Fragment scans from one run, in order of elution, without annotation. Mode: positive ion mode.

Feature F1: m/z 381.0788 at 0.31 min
(150.0911, 78);
(173.0375, 61);
(178.0459, 100);
(181.9765, 61);
(201.0145, 75);
(229.0324, 75);
(252.1094, 89);
(293.0428, 92);
(302.0972, 67);
(335.9799, 67)

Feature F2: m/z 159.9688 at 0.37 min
(90.9475, 12);
(99.0075, 14);
(114.0073, 14);
(121.0238, 20);
(125.0994, 13);
(131.0233, 13);
(141.9565, 15);
(150.0882, 21);
(152.0156, 17);
(159.9695, 100)

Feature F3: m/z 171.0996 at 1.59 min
(107.9524, 10);
(130.0023, 13);
(171.0957, 100)

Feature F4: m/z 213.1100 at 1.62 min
(91.0540, 8);
(131.9324, 9);
(190.9623, 8);
(191.9915, 5);
(197.0168, 8);
(213.1095, 100)

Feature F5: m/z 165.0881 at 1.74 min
(132.9812, 11);
(133.0349, 9);
(146.0363, 13);
(165.0862, 100)

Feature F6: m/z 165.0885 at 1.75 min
(84.9578, 12);
(102.9731, 6);
(118.9407, 7);
(122.0131, 9);
(139.0398, 8);
(143.9935, 15);
(152.0142, 8);
(165.0883, 100)

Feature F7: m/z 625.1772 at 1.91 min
(129.0579, 21);
(319.0818, 52);
(439.0961, 27);
(487.1289, 27);
(505.1401, 30);
(589.1425, 27);
(607.1650, 55);
(608.1638, 30);
(622.0283, 43);
(625.1813, 100)

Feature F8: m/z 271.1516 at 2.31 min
(201.9699, 9);
(202.9942, 8);
(244.0835, 6);
(251.0862, 7);
(254.0410, 11);
(257.0305, 6);
(258.0868, 7);
(262.9895, 9);
(268.0042, 6);
(271.1494, 100)

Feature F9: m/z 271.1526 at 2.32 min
(84.0468, 4);
(105.0358, 6);
(163.9654, 4);
(177.0543, 4);
(195.0095, 4);
(209.9108, 5);
(251.9095, 4);
(265.0938, 4);
(266.9008, 4);
(271.1501, 100)

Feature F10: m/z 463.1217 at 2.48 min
(313.0686, 25);
(315.0833, 12);
(325.0615, 14);
(328.0536, 18);
(343.0816, 68);
(344.0798, 12);
(367.0890, 16);
(427.1039, 21);
(445.1165, 25);
(463.1270, 100)

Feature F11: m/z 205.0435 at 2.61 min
(105.0709, 23);
(109.0340, 5);
(119.0916, 5);
(133.0456, 7);
(147.0574, 5);
(158.9949, 6);
(171.0476, 25);
(171.0736, 6);
(202.9868, 7);
(205.0440, 100)

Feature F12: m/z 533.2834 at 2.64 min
(171.0490, 10);
(177.0570, 14);
(178.0855, 10);
(251.0699, 9);
(316.0538, 10);
(319.0400, 8);
(360.0142, 8);
(363.0396, 9);
(446.4202, 14);
(533.2842, 100)

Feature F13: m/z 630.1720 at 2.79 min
(85.0275, 16);
(153.0172, 15);
(177.0537, 20);
(303.0876, 100);
(304.0873, 18);
(331.1002, 18);
(359.0444, 24);
(377.0510, 29);
(476.1128, 51);
(630.1711, 72)

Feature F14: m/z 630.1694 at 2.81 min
(287.0520, 24);
(301.0640, 59);
(303.0865, 100);
(304.0879, 31);
(432.4676, 22);
(450.1404, 21);
(465.1414, 34);
(475.1065, 21);
(476.1194, 26);
(609.1713, 22)

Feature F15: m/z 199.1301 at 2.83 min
(114.9258, 9);
(117.9388, 7);
(128.9530, 13);
(156.9842, 10);
(158.9594, 6);
(164.1170, 4);
(174.9691, 6);
(182.9723, 7);
(194.0292, 6);
(199.1296, 100)

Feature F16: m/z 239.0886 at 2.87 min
(105.0362, 11);
(134.0329, 7);
(161.0100, 12);
(162.0062, 8);
(177.0437, 7);
(203.0099, 10);
(205.0393, 10);
(220.9995, 9);
(235.1129, 8);
(239.0866, 100)

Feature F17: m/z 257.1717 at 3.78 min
(164.0678, 9);
(177.0596, 12);
(204.8749, 11);
(213.9870, 7);
(214.0656, 7);
(219.1719, 10);
(228.9588, 9);
(235.0179, 7);
(246.0583, 9);
(257.1715, 100)

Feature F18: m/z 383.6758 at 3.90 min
(130.0687, 35);
(171.0960, 24);
(225.8184, 24);
(228.0879, 24);
(247.0712, 21);
(322.1020, 27);
(341.1713, 24);
(368.6651, 30);
(374.6694, 20);
(383.6784, 100)

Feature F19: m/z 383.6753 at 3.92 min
(137.0973, 13);
(145.0220, 13);
(163.0157, 12);
(218.1089, 11);
(246.0036, 12);
(326.0217, 10);
(340.1543, 11);
(347.1695, 12);
(354.6742, 15);
(383.6752, 100)

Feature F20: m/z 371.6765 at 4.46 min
(171.0413, 7);
(195.9932, 6);
(203.0332, 6);
(212.1065, 6);
(236.1249, 6);
(279.1180, 6);
(307.1438, 6);
(340.1462, 8);
(349.6653, 16);
(371.6756, 100)

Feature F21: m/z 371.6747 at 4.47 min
(249.0795, 16);
(283.0583, 16);
(315.1062, 13);
(319.1359, 15);
(327.6502, 13);
(328.1508, 22);
(343.0854, 32);
(349.6630, 36);
(350.1562, 13);
(371.6749, 100)

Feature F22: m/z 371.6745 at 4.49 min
(257.1104, 7);
(263.9738, 8);
(315.0834, 8);
(328.1432, 6);
(343.0788, 47);
(344.0897, 9);
(349.6591, 14);
(357.0951, 7);
(358.1036, 6);
(371.6768, 100)

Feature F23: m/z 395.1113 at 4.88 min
(131.0875, 9);
(136.0059, 9);
(214.9503, 11);
(245.0972, 11);
(357.8521, 11);
(365.0666, 51);
(366.0968, 17);
(368.1042, 12);
(374.1268, 8);
(395.1158, 100)

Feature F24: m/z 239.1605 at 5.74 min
(140.9725, 14);
(149.1315, 11);
(195.1366, 12);
(198.1107, 12);
(205.0148, 20);
(208.1342, 12);
(213.1544, 16);
(219.9715, 11);
(232.9748, 12);
(239.1626, 100)

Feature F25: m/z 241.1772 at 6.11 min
(81.0320, 100);
(139.0711, 66);
(140.0721, 23);
(142.0630, 28);
(153.0880, 38);
(168.1125, 16);
(169.0519, 20);
(203.9937, 16);
(217.0203, 16);
(241.1781, 87)

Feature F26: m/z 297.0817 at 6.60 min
(148.0685, 30);
(225.0432, 53);
(234.0461, 27);
(265.0191, 54);
(266.9946, 100);
(281.0500, 62);
(283.0204, 34);
(284.0350, 44);
(285.0266, 29);
(297.0842, 79)

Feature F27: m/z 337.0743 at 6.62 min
(125.0300, 3);
(208.0710, 4);
(270.8217, 4);
(278.0979, 5);
(313.0744, 5);
(319.9747, 5);
(337.0739, 100)

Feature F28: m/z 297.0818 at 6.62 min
(192.9852, 38);
(209.0090, 43);
(227.0207, 43);
(265.0181, 71);
(267.0004, 67);
(267.9985, 43);
(283.0261, 100);
(283.0631, 52);
(284.0066, 38);
(284.0359, 81)

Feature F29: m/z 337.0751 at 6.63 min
(105.0323, 9);
(184.8650, 7);
(196.9114, 10);
(203.0980, 8);
(205.9227, 10);
(217.0682, 6);
(251.1756, 6);
(335.0325, 6);
(337.0767, 100)

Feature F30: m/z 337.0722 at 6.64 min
(151.0713, 8);
(164.9230, 7);
(189.1512, 6);
(243.0901, 10);
(251.9378, 13);
(255.0878, 11);
(258.9024, 10);
(298.8737, 9);
(314.9218, 7);
(337.0763, 100)

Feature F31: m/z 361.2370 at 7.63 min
(176.9381, 12);
(180.0208, 16);
(187.0303, 19);
(215.9982, 12);
(249.1396, 13);
(295.9564, 9);
(301.0536, 15);
(318.1265, 14);
(359.0010, 18);
(361.2349, 100)

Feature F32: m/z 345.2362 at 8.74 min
(246.9171, 13);
(320.9832, 7);
(345.2403, 100)

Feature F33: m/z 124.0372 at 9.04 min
(123.0924, 6);
(123.9547, 8);
(124.0178, 4);
(124.0393, 19);
(124.0871, 100)

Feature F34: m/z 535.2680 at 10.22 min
(405.1948, 53);
(418.1819, 57);
(419.2325, 52);
(433.2436, 64);
(434.1981, 50);
(435.2612, 51);
(447.2132, 100);
(448.2690, 45);
(461.2285, 45);
(507.2761, 69)

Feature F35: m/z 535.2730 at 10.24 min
(377.1782, 7);
(404.0989, 5);
(419.2234, 9);
(421.2268, 6);
(433.2075, 14);
(447.2159, 13);
(447.2415, 13);
(506.2310, 6);
(533.1770, 6);
(535.2715, 100)

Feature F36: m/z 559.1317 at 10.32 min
(225.0387, 1);
(283.0392, 2);
(285.0250, 2);
(296.0115, 2);
(301.0515, 2);
(302.0653, 2);
(356.0713, 2);
(372.1049, 2);
(375.0926, 2);
(559.1330, 100)

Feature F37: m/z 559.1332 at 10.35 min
(223.0733, 1);
(225.0576, 1);
(284.9630, 1);
(301.0732, 1);
(371.0966, 2);
(372.1003, 2);
(373.0966, 2);
(527.0872, 1);
(555.8267, 1);
(559.1314, 100)

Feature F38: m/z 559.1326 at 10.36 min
(124.0441, 2);
(224.0669, 1);
(355.0699, 1);
(373.1008, 3);
(374.0811, 2);
(385.0012, 1);
(421.1835, 1);
(434.9437, 2);
(495.5797, 2);
(559.1306, 100)

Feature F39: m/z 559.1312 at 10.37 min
(209.0273, 3);
(223.0707, 5);
(285.0271, 3);
(288.0043, 7);
(372.1064, 6);
(374.1008, 3);
(418.7700, 3);
(499.3034, 3);
(537.4958, 4);
(559.1304, 100)

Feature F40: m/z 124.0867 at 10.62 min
(123.0829, 6);
(123.9663, 23);
(124.0356, 30);
(124.0869, 100)

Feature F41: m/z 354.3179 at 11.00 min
(114.0234, 7);
(147.0778, 8);
(173.9898, 8);
(182.9772, 8);
(289.2607, 8);
(313.2978, 12);
(331.2554, 11);
(331.3037, 86);
(332.3055, 22);
(354.3196, 100)

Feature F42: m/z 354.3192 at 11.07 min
(168.0376, 11);
(215.9961, 8);
(225.2636, 10);
(261.1476, 9);
(286.8417, 9);
(313.2943, 15);
(331.2404, 12);
(331.2994, 54);
(332.3064, 20);
(354.3158, 100)

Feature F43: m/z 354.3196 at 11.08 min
(93.0393, 23);
(113.0739, 12);
(131.0910, 16);
(147.0659, 16);
(156.9900, 11);
(308.9153, 13);
(313.2893, 32);
(331.3024, 100);
(332.3073, 42);
(354.3166, 80)

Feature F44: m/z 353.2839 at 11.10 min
(95.0150, 10);
(131.0872, 7);
(216.9257, 8);
(283.9257, 9);
(313.2906, 11);
(331.3018, 29);
(332.3112, 19);
(349.3241, 10);
(351.2423, 9);
(353.2870, 100)

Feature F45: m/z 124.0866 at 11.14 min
(123.0636, 7);
(123.0914, 6);
(123.9624, 11);
(124.0356, 5);
(124.0863, 100);
(124.1105, 8)

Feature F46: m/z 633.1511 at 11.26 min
(111.0647, 3);
(225.0459, 3);
(296.2047, 2);
(304.0566, 3);
(353.2831, 2);
(355.0709, 4);
(371.1005, 2);
(373.0967, 6);
(448.1195, 4);
(633.1509, 100)

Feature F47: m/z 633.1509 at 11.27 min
(223.0632, 2);
(225.0417, 2);
(297.0864, 2);
(299.0738, 1);
(356.0684, 1);
(361.0241, 1);
(371.1046, 2);
(373.0981, 2);
(374.0950, 1);
(633.1505, 100)

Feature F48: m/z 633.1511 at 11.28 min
(223.0583, 2);
(284.0484, 1);
(298.0852, 1);
(300.0670, 1);
(371.0728, 1);
(371.1007, 3);
(372.1054, 2);
(373.0958, 3);
(431.0861, 1);
(633.1501, 100)

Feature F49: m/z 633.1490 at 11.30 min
(268.9996, 2);
(283.0389, 2);
(356.0832, 2);
(371.1082, 2);
(372.1350, 2);
(379.3192, 1);
(381.2222, 2);
(476.9938, 2);
(617.5146, 2);
(633.1514, 100)

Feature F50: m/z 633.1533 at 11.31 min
(239.0849, 4);
(276.9308, 4);
(334.1646, 4);
(371.1075, 5);
(528.8107, 4);
(552.4034, 4);
(573.9780, 5);
(595.3889, 6);
(603.4459, 4);
(633.1476, 100)

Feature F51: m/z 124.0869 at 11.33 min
(123.0903, 7);
(123.9672, 19);
(124.0367, 16);
(124.0859, 100)

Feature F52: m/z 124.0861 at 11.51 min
(123.0917, 4);
(123.9630, 5);
(123.9845, 8);
(124.0376, 15);
(124.0862, 100)

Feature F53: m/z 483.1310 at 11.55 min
(168.0360, 7);
(193.8605, 6);
(194.9870, 6);
(213.1386, 6);
(225.0296, 7);
(297.9096, 6);
(337.0899, 6);
(357.0836, 7);
(413.2605, 6);
(483.1363, 100)

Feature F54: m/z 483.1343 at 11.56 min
(211.0185, 4);
(225.0671, 6);
(268.8824, 4);
(337.9630, 4);
(368.7989, 4);
(382.3346, 4);
(398.2690, 5);
(412.8760, 4);
(437.9033, 4);
(483.1347, 100)

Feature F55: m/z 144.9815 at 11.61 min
(85.0392, 4);
(115.9631, 3);
(121.9654, 100);
(123.9684, 10);
(131.9622, 19);
(144.9801, 55)

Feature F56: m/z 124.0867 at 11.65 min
(123.0838, 2);
(123.9632, 18);
(124.0338, 2);
(124.0872, 100)

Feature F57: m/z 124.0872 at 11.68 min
(83.0637, 4);
(124.0863, 100)

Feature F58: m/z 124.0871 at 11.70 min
(102.9562, 4);
(107.0626, 6);
(124.0883, 100)

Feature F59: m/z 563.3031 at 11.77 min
(405.2076, 7);
(419.2237, 7);
(433.2325, 10);
(434.2072, 5);
(435.2574, 17);
(436.2634, 4);
(447.2199, 15);
(461.2368, 5);
(535.2949, 6);
(563.3024, 100)

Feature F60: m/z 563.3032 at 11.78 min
(220.8589, 9);
(263.2382, 6);
(324.6866, 8);
(391.1976, 9);
(433.2108, 10);
(434.2412, 7);
(447.2191, 12);
(448.2274, 9);
(534.2733, 9);
(563.3020, 100)

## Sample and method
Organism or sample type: Citrus sinensis
Mass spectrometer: maXis 4G
This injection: extract: ethanol (100%); material: leaf
Title: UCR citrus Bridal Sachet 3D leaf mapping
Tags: citrus, orange, HLB, greening, leaf
